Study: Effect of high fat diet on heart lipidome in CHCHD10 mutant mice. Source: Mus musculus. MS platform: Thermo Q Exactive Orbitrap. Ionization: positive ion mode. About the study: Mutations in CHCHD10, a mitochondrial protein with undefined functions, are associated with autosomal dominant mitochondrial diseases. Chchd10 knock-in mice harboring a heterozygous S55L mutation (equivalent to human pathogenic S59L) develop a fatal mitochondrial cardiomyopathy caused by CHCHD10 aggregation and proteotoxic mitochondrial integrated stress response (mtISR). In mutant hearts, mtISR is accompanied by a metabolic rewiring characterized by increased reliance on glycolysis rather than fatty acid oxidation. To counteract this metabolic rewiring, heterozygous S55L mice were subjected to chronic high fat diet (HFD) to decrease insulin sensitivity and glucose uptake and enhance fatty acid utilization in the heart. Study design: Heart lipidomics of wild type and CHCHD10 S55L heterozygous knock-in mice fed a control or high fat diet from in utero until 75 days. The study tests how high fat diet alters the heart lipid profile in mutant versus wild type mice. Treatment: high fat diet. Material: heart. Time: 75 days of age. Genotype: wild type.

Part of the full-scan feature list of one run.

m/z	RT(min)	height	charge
876.799	7.76	3.9e5	1
1047.734	7.76	3.9e5	-
874.784	7.76	3.8e5	-
694.465	7.76	3.8e5	1
808.582	7.76	3.7e5	-
758.568	7.76	3.5e5	-
904.829	7.76	3.0e5	1
1005.687	7.78	2.6e6	1
1007.604	7.78	2.5e6	1
1023.572	7.78	6.3e5	1
838.557	7.78	4.4e5	1
1019.557	7.78	4.1e5	1
854.552	7.78	3.4e5	1
1043.641	7.78	3.0e5	1
464.313	7.80	5.0e6	1
341.305	7.80	3.7e6	1
1001.590	7.80	1.4e6	1
986.123	7.80	7.9e5	1
1016.550	7.80	6.1e5	1
336.326	7.80	5.2e5	1
996.612	7.80	4.4e5	2
310.309	7.80	4.2e5	1
1004.596	7.80	4.1e5	2
588.258	7.80	3.9e5	1
354.336	7.82	8.4e5	1
566.276	7.82	6.7e5	1
583.444	7.82	4.7e5	1
838.598	7.82	4.2e5	2
576.401	7.82	3.2e5	1
1015.588	7.82	3.1e5	2
806.569	7.84	5.2e5	-
788.614	7.84	4.9e5	1
998.697	7.84	4.3e5	1
834.601	7.84	3.3e5	-
856.568	7.84	3.0e5	1
526.288	7.86	3.1e6	1
1029.586	7.86	7.5e5	1
542.261	7.86	5.4e5	1
496.421	7.86	3.0e5	1
508.340	7.88	1.0e6	1
675.380	7.88	5.1e5	1
326.305	7.90	1.3e6	1
626.483	7.92	1.3e6	1
611.266	7.92	3.9e5	1
373.211	7.94	8.2e5	1
538.387	7.94	7.3e5	1
435.182	7.94	3.7e5	1
772.578	7.94	3.6e5	1
367.194	7.94	3.5e5	1
954.672	7.98	6.3e5	1
480.405	8.02	1.4e6	1
583.376	8.02	3.3e5	1
508.377	8.06	5.9e6	1
728.552	8.06	5.4e5	1
530.358	8.06	4.2e5	1
454.389	8.08	2.7e6	1
582.458	8.08	8.9e5	1
651.381	8.08	4.5e5	1
625.365	8.08	3.3e5	1
910.646	8.12	7.7e5	1
609.391	8.14	6.0e5	1
587.409	8.14	3.2e5	1
537.334	8.22	1.9e6	1
515.352	8.22	8.8e5	1
684.526	8.22	7.2e5	1
385.288	8.22	6.0e5	1
553.308	8.22	3.7e5	1
538.387	8.28	4.9e6	1
866.620	8.28	9.0e5	1
282.279	8.31	9.7e5	1
510.392	8.33	2.6e6	1
431.384	8.33	8.8e5	1
678.470	8.33	6.3e5	1
560.369	8.33	5.7e5	1
408.308	8.35	1.0e6	1
444.331	8.35	4.7e5	1
424.282	8.35	4.0e5	1
532.373	8.35	3.5e5	1
430.364	8.35	3.0e5	1
563.349	8.37	5.3e6	1
930.425	8.37	5.1e6	1
907.349	8.37	4.8e6	1
541.367	8.37	3.8e6	1
411.304	8.37	2.2e6	1
923.323	8.37	1.5e6	1
579.323	8.37	7.8e5	1
523.357	8.37	6.5e5	-
929.406	8.37	6.3e5	-
944.442	8.37	4.2e5	1
677.395	8.37	3.9e5	1
986.488	8.39	3.8e6	1
972.472	8.39	2.3e6	1
640.499	8.39	9.3e5	1
958.457	8.39	6.1e5	1
418.216	8.39	6.0e5	1
361.167	8.39	5.8e5	1
411.182	8.39	5.7e5	1
790.559	8.39	3.9e5	1
429.154	8.39	3.6e5	1
349.211	8.39	3.4e5	1
